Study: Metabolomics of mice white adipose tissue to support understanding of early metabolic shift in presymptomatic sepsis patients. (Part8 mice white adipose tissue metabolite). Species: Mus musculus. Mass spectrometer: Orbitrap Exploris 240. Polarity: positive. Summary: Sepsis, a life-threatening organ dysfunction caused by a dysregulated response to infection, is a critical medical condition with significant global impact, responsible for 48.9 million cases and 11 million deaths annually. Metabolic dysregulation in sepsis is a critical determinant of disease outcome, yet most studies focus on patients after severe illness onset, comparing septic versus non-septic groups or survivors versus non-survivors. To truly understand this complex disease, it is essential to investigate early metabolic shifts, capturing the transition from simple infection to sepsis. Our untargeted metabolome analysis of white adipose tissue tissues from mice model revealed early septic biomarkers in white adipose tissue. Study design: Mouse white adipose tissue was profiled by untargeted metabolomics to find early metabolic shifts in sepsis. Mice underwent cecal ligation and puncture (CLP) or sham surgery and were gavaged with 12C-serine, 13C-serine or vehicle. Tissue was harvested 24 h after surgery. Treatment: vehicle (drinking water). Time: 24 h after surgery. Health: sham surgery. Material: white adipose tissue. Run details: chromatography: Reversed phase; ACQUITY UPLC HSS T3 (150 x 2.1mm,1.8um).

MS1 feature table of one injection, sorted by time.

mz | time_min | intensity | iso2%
149.060 | 8.16 | 3.1e5 | -
237.185 | 8.16 | 2.7e5 | -
239.200 | 8.16 | 2.4e5 | -
243.243 | 8.16 | 2.2e5 | -
221.190 | 8.16 | 2.0e5 | -
294.183 | 8.16 | 1.7e5 | -
201.128 | 8.16 | 1.7e5 | -
263.889 | 8.16 | 1.3e5 | -
128.071 | 8.16 | 1.1e5 | -
115.038 | 8.16 | 1.1e5 | -
211.206 | 8.16 | 1.0e5 | -
197.190 | 8.16 | 1.0e5 | -
387.193 | 8.17 | 4.1e5 | -
182.009 | 8.17 | 2.3e5 | -
683.294 | 8.17 | 1.7e5 | -
173.078 | 8.17 | 1.6e5 | -
233.190 | 8.17 | 1.3e5 | -
149.961 | 8.17 | 7.2e4 | -
193.195 | 8.19 | 8.8e4 | -
392.287 | 8.19 | 8.0e4 | -
256.263 | 8.20 | 1.9e5 | -
322.952 | 8.20 | 8.4e4 | -
144.066 | 8.20 | 7.9e4 | -
252.172 | 8.21 | 3.0e5 | -
167.091 | 8.21 | 2.1e5 | -
248.901 | 8.21 | 1.1e5 | -
137.096 | 8.21 | 9.2e4 | -
520.333 | 8.21 | 8.4e4 | -
311.128 | 8.22 | 6.4e5 | -
223.075 | 8.22 | 3.4e5 | -
451.353 | 8.22 | 2.4e5 | -
356.186 | 8.22 | 2.3e5 | -
363.099 | 8.22 | 2.0e5 | -
558.422 | 8.22 | 9.6e4 | -
267.268 | 8.22 | 8.4e4 | -
230.248 | 8.23 | 5.0e5 | -
344.243 | 8.23 | 2.6e5 | -
217.162 | 8.23 | 2.4e5 | -
87.084 | 8.23 | 2.3e5 | -
327.216 | 8.23 | 1.9e5 | -
358.222 | 8.23 | 1.9e5 | -
378.813 | 8.23 | 1.2e5 | -
115.039 | 8.23 | 1.1e5 | -
175.090 | 8.23 | 8.5e4 | -
129.127 | 8.24 | 3.6e5 | -
237.079 | 8.24 | 1.5e5 | -
163.039 | 8.25 | 4.8e5 | -
251.128 | 8.25 | 4.8e5 | -
203.143 | 8.25 | 2.7e5 | -
217.143 | 8.25 | 2.0e5 | -
733.453 | 8.25 | 1.6e5 | -
263.082 | 8.26 | 4.7e5 | -
342.170 | 8.26 | 2.3e5 | -
100.112 | 8.26 | 1.3e5 | -
135.117 | 8.27 | 6.2e5 | -
229.143 | 8.27 | 6.1e5 | -
343.209 | 8.27 | 2.6e5 | -
299.258 | 8.27 | 1.2e5 | -
158.096 | 8.27 | 1.2e5 | -
225.061 | 8.28 | 6.4e5 | -
298.082 | 8.28 | 6.0e5 | -
430.888 | 8.28 | 4.8e5 | -
432.885 | 8.28 | 4.5e5 | -
832.506 | 8.28 | 3.5e5 | -
299.078 | 8.28 | 3.4e5 | -
452.870 | 8.28 | 3.3e5 | -
428.891 | 8.28 | 2.7e5 | -
454.867 | 8.28 | 1.8e5 | -
107.085 | 8.28 | 1.7e5 | -
136.022 | 8.28 | 1.4e5 | -
425.363 | 8.28 | 1.0e5 | -
744.453 | 8.30 | 5.7e5 | -
700.427 | 8.30 | 4.6e5 | -
290.209 | 8.30 | 2.1e5 | -
543.340 | 8.30 | 1.1e5 | -
225.132 | 8.30 | 1.0e5 | -
656.401 | 8.31 | 4.3e5 | -
280.162 | 8.31 | 1.2e5 | -
123.092 | 8.31 | 1.1e5 | -
291.253 | 8.31 | 9.8e4 | -
325.201 | 8.32 | 6.1e5 | -
304.191 | 8.32 | 1.6e5 | -
413.266 | 8.32 | 1.1e5 | -
341.305 | 8.32 | 9.4e4 | -
221.190 | 8.32 | 9.1e4 | -
689.427 | 8.33 | 5.2e5 | -
185.154 | 8.33 | 4.8e5 | -
167.143 | 8.33 | 3.5e5 | -
711.440 | 8.33 | 3.4e5 | -
567.364 | 8.33 | 3.1e5 | -
279.195 | 8.33 | 2.7e5 | -
149.132 | 8.33 | 2.4e5 | -
267.157 | 8.33 | 2.0e5 | -
371.315 | 8.33 | 1.3e5 | -
115.039 | 8.33 | 1.1e5 | -
285.242 | 8.33 | 1.0e5 | -
190.077 | 8.33 | 9.4e4 | -
189.978 | 8.33 | 9.2e4 | -
337.271 | 8.34 | 3.6e5 | -
121.101 | 8.34 | 1.9e5 | -
265.156 | 8.34 | 1.8e5 | -
111.080 | 8.34 | 1.0e5 | -
153.127 | 8.35 | 4.5e5 | -
244.227 | 8.35 | 1.7e5 | -
258.243 | 8.35 | 1.6e5 | -
223.206 | 8.35 | 1.6e5 | -
315.289 | 8.35 | 1.3e5 | -
131.961 | 8.35 | 1.2e5 | -
282.883 | 8.35 | 1.1e5 | -
91.054 | 8.35 | 1.0e5 | -
315.157 | 8.36 | 2.8e5 | -
307.248 | 8.36 | 2.6e5 | -
99.080 | 8.36 | 8.6e4 | -
221.117 | 8.37 | 5.5e5 | -
272.258 | 8.37 | 5.1e5 | -
211.169 | 8.37 | 4.6e5 | -
920.558 | 8.37 | 4.2e5 | -
277.180 | 8.37 | 3.0e5 | -
115.039 | 8.37 | 2.6e5 | -
416.756 | 8.37 | 2.0e5 | -
267.925 | 8.37 | 1.7e5 | -
438.769 | 8.37 | 1.6e5 | -
215.093 | 8.37 | 1.3e5 | -
283.175 | 8.37 | 1.2e5 | -
296.899 | 8.37 | 1.1e5 | -
200.128 | 8.37 | 7.7e4 | -
403.256 | 8.38 | 5.9e5 | -
101.023 | 8.38 | 4.7e5 | -
269.173 | 8.38 | 3.8e5 | -
119.034 | 8.38 | 3.5e5 | -
392.243 | 8.38 | 2.3e5 | -
157.086 | 8.38 | 2.2e5 | -
460.780 | 8.38 | 1.8e5 | -
725.521 | 8.38 | 9.6e4 | -
480.296 | 8.39 | 6.3e5 | -
436.269 | 8.39 | 4.4e5 | -
245.100 | 8.40 | 1.9e5 | -
358.222 | 8.40 | 1.7e5 | -
116.071 | 8.40 | 1.2e5 | -
289.180 | 8.40 | 9.8e4 | -
241.180 | 8.40 | 7.3e4 | -
367.257 | 8.41 | 4.2e5 | -
282.204 | 8.41 | 7.7e4 | -
233.154 | 8.43 | 1.6e5 | -
295.226 | 8.43 | 1.4e5 | -
415.211 | 8.43 | 1.2e5 | -
149.096 | 8.43 | 7.7e4 | -
255.158 | 8.43 | 7.2e4 | -
330.228 | 8.44 | 3.9e5 | -
296.222 | 8.44 | 2.8e5 | -
86.060 | 8.44 | 2.5e5 | -
165.091 | 8.44 | 2.3e5 | -
698.264 | 8.44 | 2.2e5 | -
216.196 | 8.44 | 1.8e5 | -
104.071 | 8.44 | 1.5e5 | -
219.138 | 8.44 | 1.0e5 | -
139.112 | 8.44 | 9.0e4 | -
183.102 | 8.45 | 5.1e5 | -
368.301 | 8.45 | 4.5e5 | -
256.191 | 8.45 | 4.4e5 | -
135.080 | 8.45 | 4.0e5 | -
265.180 | 8.45 | 2.4e5 | -
288.922 | 8.45 | 1.1e5 | -
293.210 | 8.45 | 8.9e4 | -
311.221 | 8.45 | 8.3e4 | -
283.226 | 8.45 | 7.6e4 | -
70.073 | 8.45 | 7.3e4 | -
198.185 | 8.46 | 4.2e5 | -
315.157 | 8.46 | 1.9e5 | -
146.974 | 8.46 | 1.1e5 | -
287.149 | 8.46 | 8.1e4 | -
129.055 | 8.46 | 6.2e4 | -
301.249 | 8.47 | 6.2e5 | -
682.290 | 8.47 | 5.4e5 | -
304.894 | 8.47 | 4.1e5 | -
289.194 | 8.47 | 2.3e5 | -
163.112 | 8.47 | 8.2e4 | -
287.269 | 8.47 | 7.8e4 | -
165.055 | 8.48 | 4.3e5 | -
253.143 | 8.48 | 3.0e5 | -
197.081 | 8.48 | 2.9e5 | -
307.248 | 8.48 | 2.4e5 | -
450.771 | 8.48 | 1.7e5 | -
378.813 | 8.48 | 1.2e5 | -
499.314 | 8.48 | 7.9e4 | -
265.216 | 8.48 | 7.1e4 | -
109.065 | 8.48 | 6.5e4 | -
211.206 | 8.49 | 1.0e5 | -
293.174 | 8.50 | 1.6e5 | -
163.148 | 8.50 | 9.3e4 | -
193.143 | 8.50 | 8.5e4 | -
113.096 | 8.50 | 8.5e4 | -
316.321 | 8.50 | 8.0e4 | -
186.185 | 8.51 | 3.6e5 | -
279.195 | 8.51 | 1.2e5 | -
193.122 | 8.51 | 7.8e4 | -
263.222 | 8.52 | 5.4e5 | -
294.206 | 8.52 | 3.9e5 | -
315.135 | 8.52 | 3.4e5 | -
130.086 | 8.52 | 1.5e5 | -
183.078 | 8.52 | 1.4e5 | -
103.075 | 8.52 | 1.2e5 | -
175.112 | 8.52 | 1.1e5 | -
168.919 | 8.52 | 1.1e5 | -
127.075 | 8.52 | 9.0e4 | -
267.268 | 8.52 | 8.9e4 | -
548.504 | 8.52 | 8.6e4 | -
217.159 | 8.52 | 7.6e4 | -
320.243 | 8.54 | 3.9e5 | -
251.047 | 8.54 | 1.9e5 | -
313.237 | 8.54 | 1.7e5 | -
335.220 | 8.54 | 1.3e5 | -
366.865 | 8.54 | 9.7e4 | -
392.287 | 8.54 | 8.2e4 | -
215.164 | 8.54 | 8.2e4 | -
139.075 | 8.54 | 7.3e4 | -
255.195 | 8.54 | 6.9e4 | -
230.211 | 8.55 | 3.5e5 | -
367.245 | 8.55 | 1.5e5 | -
327.253 | 8.55 | 1.5e5 | -
185.154 | 8.55 | 7.6e4 | -
143.107 | 8.55 | 6.1e4 | -
253.215 | 8.56 | 2.0e5 | -
594.397 | 8.56 | 1.3e5 | -
84.044 | 8.56 | 8.7e4 | -
399.272 | 8.56 | 8.1e4 | -
142.159 | 8.56 | 7.5e4 | -
267.158 | 8.56 | 7.3e4 | -
309.242 | 8.57 | 7.6e4 | -
285.206 | 8.57 | 6.9e4 | -
339.217 | 8.58 | 1.4e5 | -
281.173 | 8.58 | 1.1e5 | -
603.369 | 8.58 | 1.0e5 | -
219.195 | 8.58 | 9.5e4 | -
581.356 | 8.58 | 8.8e4 | -
625.383 | 8.58 | 7.6e4 | -
150.027 | 8.58 | 7.1e4 | -
278.888 | 8.59 | 1.4e5 | -
559.343 | 8.59 | 1.4e5 | -
515.316 | 8.59 | 9.8e4 | -
134.959 | 8.59 | 8.9e4 | -
149.961 | 8.59 | 7.7e4 | -
272.258 | 8.59 | 7.1e4 | -
99.044 | 8.60 | 9.5e4 | -
213.160 | 8.60 | 7.2e4 | -
587.366 | 8.60 | 6.5e4 | -
313.310 | 8.60 | 6.1e4 | -
183.138 | 8.61 | 8.6e4 | -
503.822 | 8.61 | 6.8e4 | -
241.216 | 8.62 | 1.7e5 | -
299.258 | 8.62 | 1.1e5 | -
543.340 | 8.63 | 8.5e4 | -
175.090 | 8.63 | 8.5e4 | -
197.117 | 8.63 | 6.3e4 | -
294.920 | 8.63 | 5.9e4 | -
247.167 | 8.65 | 1.4e5 | -
704.010 | 8.65 | 1.2e5 | -
144.066 | 8.65 | 8.7e4 | -
704.415 | 8.65 | 7.2e4 | -
296.899 | 8.65 | 7.0e4 | -
376.342 | 8.65 | 6.6e4 | -
332.331 | 8.66 | 2.4e5 | -
255.123 | 8.66 | 1.8e5 | -
337.246 | 8.66 | 1.5e5 | -
244.191 | 8.66 | 7.9e4 | -
472.781 | 8.66 | 7.8e4 | -
446.802 | 8.66 | 7.1e4 | -
103.050 | 8.66 | 6.7e4 | -
98.079 | 8.66 | 6.3e4 | -
129.055 | 8.67 | 5.7e5 | -
101.060 | 8.67 | 3.4e5 | -
313.144 | 8.67 | 1.3e5 | -
426.319 | 8.67 | 1.1e5 | -
233.190 | 8.67 | 1.1e5 | -
415.212 | 8.67 | 8.7e4 | -
520.333 | 8.67 | 8.3e4 | -
258.214 | 8.67 | 7.0e4 | -
609.380 | 8.67 | 6.3e4 | -
316.321 | 8.68 | 2.4e5 | -
226.141 | 8.68 | 1.3e5 | -
281.138 | 8.68 | 1.2e5 | -
133.050 | 8.68 | 1.2e5 | -
323.222 | 8.68 | 1.1e5 | -
114.066 | 8.68 | 6.6e4 | -
399.235 | 8.69 | 1.1e5 | -
190.077 | 8.69 | 9.9e4 | -
387.214 | 8.69 | 8.8e4 | -
437.193 | 8.69 | 8.0e4 | -
125.032 | 8.69 | 7.5e4 | -
187.133 | 8.69 | 7.4e4 | -
332.279 | 8.70 | 4.8e5 | -
279.232 | 8.70 | 4.8e5 | -
382.295 | 8.70 | 4.6e5 | -
297.242 | 8.70 | 4.3e5 | -
337.235 | 8.70 | 4.0e5 | -
315.253 | 8.70 | 3.3e5 | -
425.775 | 8.70 | 1.4e5 | -
703.508 | 8.70 | 1.2e5 | -
372.893 | 8.70 | 9.0e4 | -
181.159 | 8.71 | 1.9e5 | -
163.148 | 8.71 | 9.9e4 | -
699.266 | 8.71 | 8.3e4 | -
200.128 | 8.71 | 8.3e4 | -
477.301 | 8.71 | 7.6e4 | -
287.269 | 8.71 | 7.2e4 | -
207.159 | 8.71 | 7.1e4 | -
98.096 | 8.72 | 9.6e4 | -
193.143 | 8.72 | 7.9e4 | -
468.390 | 8.72 | 6.9e4 | -
221.190 | 8.73 | 1.8e5 | -
109.065 | 8.73 | 8.2e4 | -
137.096 | 8.73 | 8.0e4 | -
135.102 | 8.73 | 6.3e4 | -
288.253 | 8.74 | 2.8e5 | -
186.185 | 8.74 | 2.2e5 | -
447.346 | 8.74 | 1.5e5 | -
654.259 | 8.74 | 1.1e5 | -
521.327 | 8.74 | 9.6e4 | -
347.126 | 8.74 | 7.6e4 | -
219.174 | 8.76 | 4.6e5 | -
444.807 | 8.76 | 1.2e5 | -
146.081 | 8.76 | 1.2e5 | -
119.086 | 8.76 | 1.0e5 | -
297.204 | 8.77 | 5.6e5 | -
212.201 | 8.77 | 4.8e5 | -
98.984 | 8.77 | 3.5e5 | -
177.127 | 8.77 | 3.5e5 | -
279.204 | 8.77 | 3.4e5 | -
163.075 | 8.77 | 3.1e5 | -
211.109 | 8.77 | 2.6e5 | -
155.047 | 8.77 | 1.9e5 | -
332.292 | 8.77 | 1.8e5 | -
685.436 | 8.77 | 1.6e5 | -
161.096 | 8.78 | 5.3e5 | -
311.314 | 8.78 | 1.9e5 | -
678.338 | 8.78 | 1.5e5 | -
331.284 | 8.79 | 2.2e5 | -
271.227 | 8.79 | 1.5e5 | -
878.545 | 8.80 | 5.7e5 | -
225.185 | 8.80 | 1.7e5 | -
581.232 | 8.81 | 6.2e5 | -
846.610 | 8.81 | 5.2e5 | -
497.272 | 8.81 | 5.1e5 | -
457.357 | 8.81 | 5.0e5 | -
427.327 | 8.81 | 3.3e5 | -
498.257 | 8.81 | 2.7e5 | -
210.667 | 8.81 | 2.6e5 | -
840.643 | 8.82 | 6.2e5 | -
107.588 | 8.82 | 5.6e5 | -
94.292 | 8.82 | 5.2e5 | -
503.290 | 8.82 | 5.0e5 | -
341.277 | 8.82 | 4.9e5 | -
499.265 | 8.82 | 3.4e5 | -
839.640 | 8.82 | 3.4e5 | -
901.533 | 8.82 | 3.4e5 | -
426.321 | 8.82 | 3.2e5 | -
635.151 | 8.82 | 2.8e5 | -
271.238 | 8.82 | 2.6e5 | -
269.211 | 8.82 | 2.6e5 | -
412.335 | 8.83 | 6.3e5 | -
316.321 | 8.83 | 6.1e5 | -
513.244 | 8.83 | 5.4e5 | -
267.172 | 8.83 | 5.4e5 | -
394.303 | 8.83 | 4.5e5 | -
431.319 | 8.83 | 4.2e5 | -
474.354 | 8.83 | 4.2e5 | -
613.169 | 8.83 | 4.0e5 | -
856.674 | 8.83 | 3.8e5 | -
603.214 | 8.83 | 2.5e5 | -
432.280 | 8.83 | 1.4e5 | -
310.201 | 8.86 | 2.7e5 | -
392.284 | 8.86 | 2.4e5 | -
681.996 | 8.86 | 1.7e5 | -
387.214 | 8.87 | 5.7e5 | -
239.070 | 8.87 | 2.7e5 | -
207.174 | 8.87 | 1.8e5 | -
328.215 | 8.87 | 1.7e5 | -
277.237 | 8.87 | 1.5e5 | -
165.091 | 8.87 | 1.3e5 | -
265.216 | 8.88 | 5.3e5 | -
248.258 | 8.88 | 4.9e5 | -
177.091 | 8.88 | 2.5e5 | -
351.099 | 8.88 | 2.0e5 | -
318.300 | 8.88 | 1.7e5 | -
226.141 | 8.88 | 1.2e5 | -
189.112 | 8.88 | 7.3e4 | -
195.102 | 8.89 | 5.1e5 | -
223.097 | 8.89 | 3.6e5 | -
332.293 | 8.89 | 2.7e5 | -
361.327 | 8.89 | 1.3e5 | -
287.149 | 8.89 | 8.6e4 | -
183.138 | 8.89 | 7.4e4 | -
269.248 | 8.90 | 6.2e5 | -
249.206 | 8.90 | 9.4e4 | -
273.185 | 8.90 | 7.9e4 | -
86.060 | 8.90 | 7.8e4 | -
300.290 | 8.90 | 7.6e4 | -
139.112 | 8.90 | 7.2e4 | -
309.119 | 8.91 | 3.0e5 | -
326.146 | 8.91 | 1.0e5 | -
